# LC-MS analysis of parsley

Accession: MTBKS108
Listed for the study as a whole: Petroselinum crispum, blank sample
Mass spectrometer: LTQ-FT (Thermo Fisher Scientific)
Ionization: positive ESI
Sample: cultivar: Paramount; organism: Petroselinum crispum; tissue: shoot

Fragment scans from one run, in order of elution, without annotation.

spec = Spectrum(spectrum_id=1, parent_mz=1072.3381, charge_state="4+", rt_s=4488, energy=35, x=np.array([409.459, 410.331, 524.408, 779.558, 871.074, 975.726, 1013.045, 1212.557, 1235.299, 1250.056, 1293.094, 1414.672, 1416.367, 1506.707]), I=np.array([337, 351, 324, 999, 592, 348, 620, 756, 645, 484, 486, 381, 423, 335]))

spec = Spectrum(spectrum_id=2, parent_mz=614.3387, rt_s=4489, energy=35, x=np.array([416.129, 434.534, 437.285, 446.431, 447.267, 456.312, 470.557, 553.413, 569.097, 570.264, 573.417, 578.442, 595.625, 596.470]), I=np.array([155, 149, 189, 158, 191, 241, 211, 224, 227, 305, 230, 234, 918, 999]))

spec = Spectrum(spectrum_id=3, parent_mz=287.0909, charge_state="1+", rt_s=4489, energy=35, x=np.array([203.051, 204.016]), I=np.array([999, 145]))

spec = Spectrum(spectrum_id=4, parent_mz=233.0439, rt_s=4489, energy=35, x=np.array([172.993, 189.048, 205.108, 212.013, 215.099, 218.027]), I=np.array([999, 60, 191, 31, 32, 945]))

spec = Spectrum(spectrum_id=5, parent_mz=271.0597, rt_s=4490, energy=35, x=np.array([152.994, 156.948, 183.008, 193.228, 203.088, 211.256, 215.172, 225.048, 229.075, 230.028, 243.127, 244.036, 252.143, 253.148]), I=np.array([467, 97, 116, 99, 163, 163, 151, 270, 343, 196, 223, 100, 120, 999]))

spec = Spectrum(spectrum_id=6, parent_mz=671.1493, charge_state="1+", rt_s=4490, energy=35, x=np.array([269.311, 313.173, 527.210, 564.449, 599.378, 613.538, 624.518, 625.428, 627.363, 649.036, 652.740, 653.531, 662.128, 667.721]), I=np.array([212, 197, 257, 210, 220, 639, 321, 185, 445, 206, 703, 999, 189, 276]))

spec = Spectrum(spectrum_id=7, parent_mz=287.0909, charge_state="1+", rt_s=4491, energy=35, x=np.array([203.002, 204.034]), I=np.array([999, 314]))

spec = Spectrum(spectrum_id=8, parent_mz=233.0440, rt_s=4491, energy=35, x=np.array([173.058, 189.009, 205.084, 212.099, 215.152, 217.936]), I=np.array([999, 46, 139, 55, 26, 849]))

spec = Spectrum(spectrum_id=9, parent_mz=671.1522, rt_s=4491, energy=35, x=np.array([235.117, 437.266, 501.355, 512.437, 555.446, 596.089, 617.219, 625.430, 629.446, 633.375, 639.518, 652.453, 653.523, 662.079]), I=np.array([616, 571, 434, 500, 426, 519, 522, 451, 702, 526, 406, 815, 999, 854]))

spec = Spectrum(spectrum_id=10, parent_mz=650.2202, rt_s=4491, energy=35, x=np.array([317.164, 438.697, 459.351, 467.156, 492.102, 506.188, 509.474, 557.626, 575.480, 589.162, 603.650, 631.207, 631.825, 632.686]), I=np.array([147, 144, 122, 110, 255, 169, 104, 100, 173, 281, 104, 180, 999, 291]))

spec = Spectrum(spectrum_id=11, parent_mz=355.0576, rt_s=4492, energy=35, x=np.array([297.041, 309.340, 313.197, 314.003, 319.345, 326.318, 327.357, 330.935, 331.865, 336.413, 337.268, 342.753, 343.793, 345.379]), I=np.array([28, 27, 93, 363, 44, 126, 60, 36, 26, 336, 999, 120, 37, 29]))

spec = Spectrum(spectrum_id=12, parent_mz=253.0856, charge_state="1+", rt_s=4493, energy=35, x=np.array([102.895, 122.881, 129.021, 150.955, 152.028, 167.042, 169.072, 175.226, 179.086, 197.116, 217.205, 225.066, 235.234, 237.969]), I=np.array([31, 28, 113, 999, 83, 35, 27, 31, 51, 113, 31, 131, 92, 209]))

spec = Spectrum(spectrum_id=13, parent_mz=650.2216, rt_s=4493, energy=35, x=np.array([318.159, 337.371, 364.143, 482.355, 491.910, 507.166, 515.661, 520.157, 592.115, 606.039, 613.345, 631.344, 632.349, 640.943]), I=np.array([202, 174, 177, 198, 355, 785, 206, 186, 204, 331, 266, 999, 852, 330]))

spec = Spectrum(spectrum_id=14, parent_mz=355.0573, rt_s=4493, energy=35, x=np.array([177.130, 243.252, 261.243, 299.181, 313.151, 313.951, 319.230, 323.148, 326.354, 327.374, 331.372, 336.332, 337.321, 343.008]), I=np.array([27, 25, 33, 24, 126, 306, 44, 28, 168, 79, 64, 353, 999, 209]))

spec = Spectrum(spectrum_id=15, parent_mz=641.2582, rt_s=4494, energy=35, x=np.array([444.240, 456.223, 458.320, 460.281, 476.256, 488.213, 506.208, 581.391, 591.242, 595.469, 609.367, 612.709, 613.409, 623.250]), I=np.array([101, 357, 215, 26, 964, 321, 81, 27, 111, 107, 578, 31, 176, 999]))

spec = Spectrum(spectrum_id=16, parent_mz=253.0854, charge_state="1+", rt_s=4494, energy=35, x=np.array([129.062, 145.050, 150.957, 151.976, 155.049, 178.902, 185.058, 195.033, 197.030, 211.117, 225.101, 235.183, 236.183, 238.121]), I=np.array([122, 34, 999, 55, 35, 55, 33, 34, 107, 47, 143, 137, 36, 226]))

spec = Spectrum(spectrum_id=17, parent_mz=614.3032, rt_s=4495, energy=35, x=np.array([287.138, 455.687, 456.416, 464.742, 470.370, 471.041, 471.701, 479.860, 481.864, 570.317, 573.115, 591.546, 595.340, 596.482]), I=np.array([123, 196, 193, 91, 239, 999, 791, 256, 146, 120, 340, 84, 172, 212]))

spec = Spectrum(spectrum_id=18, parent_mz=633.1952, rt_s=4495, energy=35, x=np.array([316.190, 317.183, 474.207, 488.573, 489.401, 494.378, 501.119, 560.826, 592.339, 597.539, 600.524, 614.332, 615.312, 621.949]), I=np.array([283, 359, 234, 286, 999, 366, 182, 172, 179, 145, 210, 483, 452, 177]))

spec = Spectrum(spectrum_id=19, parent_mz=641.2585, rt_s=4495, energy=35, x=np.array([444.349, 456.301, 458.333, 476.332, 483.084, 488.312, 506.270, 591.304, 595.393, 596.616, 605.344, 609.302, 613.383, 623.324]), I=np.array([81, 328, 168, 999, 27, 302, 62, 99, 80, 22, 28, 472, 171, 892]))

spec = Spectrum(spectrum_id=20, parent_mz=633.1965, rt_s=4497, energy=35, x=np.array([317.101, 347.235, 373.199, 431.258, 474.392, 475.139, 488.497, 489.345, 490.210, 494.519, 588.997, 596.930, 614.410, 615.384]), I=np.array([703, 260, 189, 187, 329, 362, 526, 987, 205, 481, 315, 370, 534, 999]))

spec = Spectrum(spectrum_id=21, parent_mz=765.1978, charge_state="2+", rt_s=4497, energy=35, x=np.array([447.587, 455.471, 521.557, 523.520, 581.129, 615.483, 622.358, 623.752, 631.224, 678.453, 720.167, 732.541, 746.657, 747.596]), I=np.array([545, 322, 413, 391, 244, 259, 548, 399, 622, 320, 315, 999, 669, 869]))

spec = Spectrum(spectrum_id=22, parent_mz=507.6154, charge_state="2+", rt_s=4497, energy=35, x=np.array([287.140, 317.208, 349.211, 350.230, 364.272, 417.256, 433.190, 461.241, 486.969, 489.292, 495.573, 498.391, 499.283, 696.678]), I=np.array([100, 247, 999, 173, 189, 152, 98, 130, 225, 630, 168, 101, 135, 132]))

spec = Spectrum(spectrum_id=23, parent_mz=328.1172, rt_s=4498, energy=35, x=np.array([125.906, 127.013, 129.044, 203.095, 213.064, 215.064, 249.092, 269.066, 281.141, 286.293, 287.124, 291.248, 309.229, 310.239]), I=np.array([28, 58, 37, 37, 39, 40, 39, 999, 28, 101, 55, 31, 608, 133]))

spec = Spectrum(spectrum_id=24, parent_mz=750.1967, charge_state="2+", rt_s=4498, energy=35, x=np.array([425.354, 427.361, 441.313, 547.382, 602.287, 607.107, 626.809, 685.793, 704.184, 705.636, 713.501, 731.429, 732.223, 1213.727]), I=np.array([256, 153, 155, 278, 161, 527, 164, 266, 664, 298, 198, 999, 317, 198]))

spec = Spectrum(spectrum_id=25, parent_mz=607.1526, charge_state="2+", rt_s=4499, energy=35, x=np.array([464.275, 472.729, 473.505, 484.004]), I=np.array([999, 37, 21, 34]))

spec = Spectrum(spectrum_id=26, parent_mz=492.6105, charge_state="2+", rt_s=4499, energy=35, x=np.array([287.226, 317.193, 334.160, 348.580, 349.272, 350.248, 369.448, 370.673, 471.991, 474.296, 475.167, 481.451, 483.635, 667.163]), I=np.array([105, 186, 68, 105, 363, 392, 86, 72, 999, 296, 159, 98, 128, 79]))

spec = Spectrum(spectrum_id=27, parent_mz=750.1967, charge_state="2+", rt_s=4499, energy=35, x=np.array([433.046, 464.297, 469.492, 471.534, 591.952, 605.971, 607.209, 627.025, 649.162, 673.832, 707.509, 710.794, 732.530, 733.461]), I=np.array([26, 98, 37, 36, 21, 42, 999, 23, 21, 20, 23, 20, 78, 41]))

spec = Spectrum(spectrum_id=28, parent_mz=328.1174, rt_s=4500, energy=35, x=np.array([111.051, 127.054, 128.963, 203.060, 213.075, 215.029, 227.172, 249.183, 269.103, 286.094, 287.063, 299.344, 309.273, 310.290]), I=np.array([25, 41, 28, 38, 50, 43, 33, 63, 999, 73, 57, 26, 541, 94]))

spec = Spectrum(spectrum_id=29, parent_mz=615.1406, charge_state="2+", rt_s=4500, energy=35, x=np.array([287.256, 456.590, 457.242, 472.020, 472.763, 480.479, 481.261, 482.018, 491.633, 492.329]), I=np.array([21, 45, 79, 999, 27, 45, 40, 22, 24, 25]))

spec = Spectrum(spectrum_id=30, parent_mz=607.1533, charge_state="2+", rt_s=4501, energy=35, x=np.array([464.241, 472.819, 474.220, 483.811]), I=np.array([999, 25, 21, 26]))

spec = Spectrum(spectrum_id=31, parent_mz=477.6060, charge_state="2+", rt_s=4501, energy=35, x=np.array([287.100, 317.087, 333.175, 334.286, 335.236, 336.346, 433.235, 441.451, 456.884, 459.246, 460.267, 465.594, 466.603, 667.237]), I=np.array([53, 43, 30, 110, 69, 200, 27, 38, 999, 458, 43, 94, 29, 38]))

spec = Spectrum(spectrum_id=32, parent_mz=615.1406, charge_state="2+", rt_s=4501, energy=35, x=np.array([287.226, 457.363, 472.088, 472.760, 480.856, 481.839, 492.407]), I=np.array([21, 134, 999, 347, 73, 61, 45]))

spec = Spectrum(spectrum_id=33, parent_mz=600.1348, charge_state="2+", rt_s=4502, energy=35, x=np.array([456.632, 457.273, 465.045, 465.763, 476.520, 477.361]), I=np.array([445, 999, 22, 26, 23, 25]))

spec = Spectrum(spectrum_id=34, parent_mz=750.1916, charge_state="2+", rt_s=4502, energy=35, x=np.array([390.877, 464.063, 465.089, 592.085, 607.071, 607.916, 704.178, 732.051, 733.240]), I=np.array([21, 26, 22, 25, 999, 39, 21, 88, 39]))

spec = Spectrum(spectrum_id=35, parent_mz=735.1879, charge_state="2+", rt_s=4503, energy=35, x=np.array([425.200, 427.399, 449.237, 513.255, 517.382, 523.472, 535.398, 551.583, 592.001, 593.031, 684.596, 690.437, 716.783, 717.624]), I=np.array([462, 580, 381, 585, 460, 493, 421, 553, 999, 389, 400, 400, 928, 848]))

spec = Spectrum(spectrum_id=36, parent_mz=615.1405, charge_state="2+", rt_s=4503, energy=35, x=np.array([287.240, 456.456, 457.279, 471.433, 472.244, 480.320, 481.175, 482.095, 492.205]), I=np.array([36, 36, 109, 274, 999, 58, 61, 44, 60]))

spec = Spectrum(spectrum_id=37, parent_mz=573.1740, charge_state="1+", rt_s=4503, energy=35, x=np.array([203.035, 269.126, 287.124, 371.121, 489.181, 555.176]), I=np.array([266, 43, 999, 80, 75, 130]))

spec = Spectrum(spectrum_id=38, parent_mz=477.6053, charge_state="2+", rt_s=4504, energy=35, x=np.array([287.188, 317.261, 333.453, 334.198, 335.158, 336.338, 456.886, 459.298, 460.199, 465.530, 466.586, 468.050, 669.097]), I=np.array([50, 28, 30, 64, 59, 64, 999, 195, 30, 108, 39, 36, 23]))

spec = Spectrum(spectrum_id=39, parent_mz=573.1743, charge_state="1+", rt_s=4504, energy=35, x=np.array([202.949, 214.985, 269.178, 287.099, 371.241, 489.259, 555.166]), I=np.array([299, 21, 35, 999, 84, 71, 109]))

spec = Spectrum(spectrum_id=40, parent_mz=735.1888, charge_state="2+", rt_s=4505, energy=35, x=np.array([360.423, 417.918, 425.437, 441.346, 523.397, 571.957, 592.256, 639.988, 687.631, 691.523, 698.338, 699.626, 716.453, 717.314]), I=np.array([434, 441, 481, 358, 772, 381, 878, 306, 334, 350, 476, 399, 690, 999]))

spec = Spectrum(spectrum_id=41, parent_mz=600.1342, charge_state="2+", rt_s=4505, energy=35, x=np.array([457.062, 457.724, 477.329]), I=np.array([999, 49, 25]))

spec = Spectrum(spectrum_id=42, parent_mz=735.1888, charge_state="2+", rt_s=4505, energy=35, x=np.array([523.482, 592.301, 717.538]), I=np.array([24, 999, 39]))

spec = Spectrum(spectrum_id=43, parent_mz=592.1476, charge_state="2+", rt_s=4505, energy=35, x=np.array([287.114, 449.313, 457.878, 458.693, 459.734, 469.354]), I=np.array([23, 999, 105, 131, 43, 62]))

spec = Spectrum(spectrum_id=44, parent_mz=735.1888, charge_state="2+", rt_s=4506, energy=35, x=np.array([592.281, 717.575]), I=np.array([999, 25]))

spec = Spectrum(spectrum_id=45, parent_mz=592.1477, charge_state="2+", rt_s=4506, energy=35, x=np.array([287.200, 306.105, 449.296, 457.343, 458.149, 459.268, 460.185, 469.523]), I=np.array([27, 22, 999, 22, 190, 55, 22, 45]))

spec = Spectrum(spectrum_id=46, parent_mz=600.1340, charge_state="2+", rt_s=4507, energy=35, x=np.array([457.285, 477.245]), I=np.array([999, 38]))

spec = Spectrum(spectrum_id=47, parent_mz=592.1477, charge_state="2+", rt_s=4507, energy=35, x=np.array([287.187, 306.210, 407.014, 449.198, 449.822, 457.828, 458.469, 459.070, 459.677, 460.483, 469.288, 469.982]), I=np.array([37, 22, 23, 999, 487, 154, 122, 86, 66, 31, 52, 35]))

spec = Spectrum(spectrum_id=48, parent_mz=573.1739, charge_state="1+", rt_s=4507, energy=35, x=np.array([202.158, 202.986, 204.015, 269.076, 287.114, 288.122, 371.182, 489.193, 490.303, 555.231, 556.365]), I=np.array([22, 275, 29, 45, 999, 151, 108, 55, 21, 52, 31]))

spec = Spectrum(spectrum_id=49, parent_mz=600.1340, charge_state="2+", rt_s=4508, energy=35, x=np.array([457.104, 457.762, 477.032]), I=np.array([999, 354, 33]))

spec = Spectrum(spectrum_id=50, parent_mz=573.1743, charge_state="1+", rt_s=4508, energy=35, x=np.array([202.930, 204.069, 269.235, 287.128, 288.188, 371.209, 372.291, 489.122, 490.321, 555.250, 556.326]), I=np.array([310, 34, 31, 999, 197, 105, 32, 65, 30, 49, 40]))

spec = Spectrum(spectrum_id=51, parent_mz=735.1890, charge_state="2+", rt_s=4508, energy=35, x=np.array([592.521]), I=np.array([999]))

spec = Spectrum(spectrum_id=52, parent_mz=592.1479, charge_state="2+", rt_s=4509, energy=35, x=np.array([287.205, 449.352, 450.256, 458.291, 459.592, 460.727, 469.573]), I=np.array([25, 999, 45, 233, 71, 27, 49]))

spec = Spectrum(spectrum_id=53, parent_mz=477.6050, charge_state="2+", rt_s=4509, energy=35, x=np.array([334.153, 335.234, 457.214, 459.277, 466.006]), I=np.array([29, 39, 999, 31, 23]))

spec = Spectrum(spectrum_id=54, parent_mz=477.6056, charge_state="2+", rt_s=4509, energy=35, x=np.array([283.208, 286.126, 287.157, 334.425, 335.338, 336.250, 387.939, 426.616, 457.338, 459.379, 460.284, 465.885, 669.094]), I=np.array([23, 38, 66, 65, 126, 21, 23, 26, 999, 78, 65, 29, 37]))

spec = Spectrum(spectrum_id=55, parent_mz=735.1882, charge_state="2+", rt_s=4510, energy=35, x=np.array([592.512]), I=np.array([999]))

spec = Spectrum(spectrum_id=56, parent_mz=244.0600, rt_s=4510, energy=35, x=np.array([105.848, 159.897, 173.100, 178.102, 187.984, 198.136, 199.010, 200.917, 203.010, 217.200, 226.031, 228.943, 229.994, 232.934]), I=np.array([58, 70, 103, 103, 882, 106, 94, 109, 175, 76, 342, 218, 999, 133]))

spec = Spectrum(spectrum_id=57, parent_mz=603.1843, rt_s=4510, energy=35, x=np.array([203.084, 233.122, 286.053, 287.105, 317.181, 371.242, 431.262, 458.044, 459.081, 459.922, 517.223, 518.257, 519.280, 585.275]), I=np.array([128, 183, 215, 489, 999, 80, 62, 189, 836, 182, 104, 83, 112, 107]))

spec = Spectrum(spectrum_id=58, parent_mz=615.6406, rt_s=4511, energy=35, x=np.array([457.264, 472.295, 480.207, 481.168, 482.021, 492.167]), I=np.array([121, 999, 25, 57, 41, 56]))

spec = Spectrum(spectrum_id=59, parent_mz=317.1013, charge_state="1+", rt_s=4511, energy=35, x=np.array([231.028, 232.029, 233.030]), I=np.array([93, 86, 999]))

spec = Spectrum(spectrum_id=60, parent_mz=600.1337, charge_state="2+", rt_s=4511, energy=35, x=np.array([457.318, 458.260, 477.657]), I=np.array([999, 79, 21]))
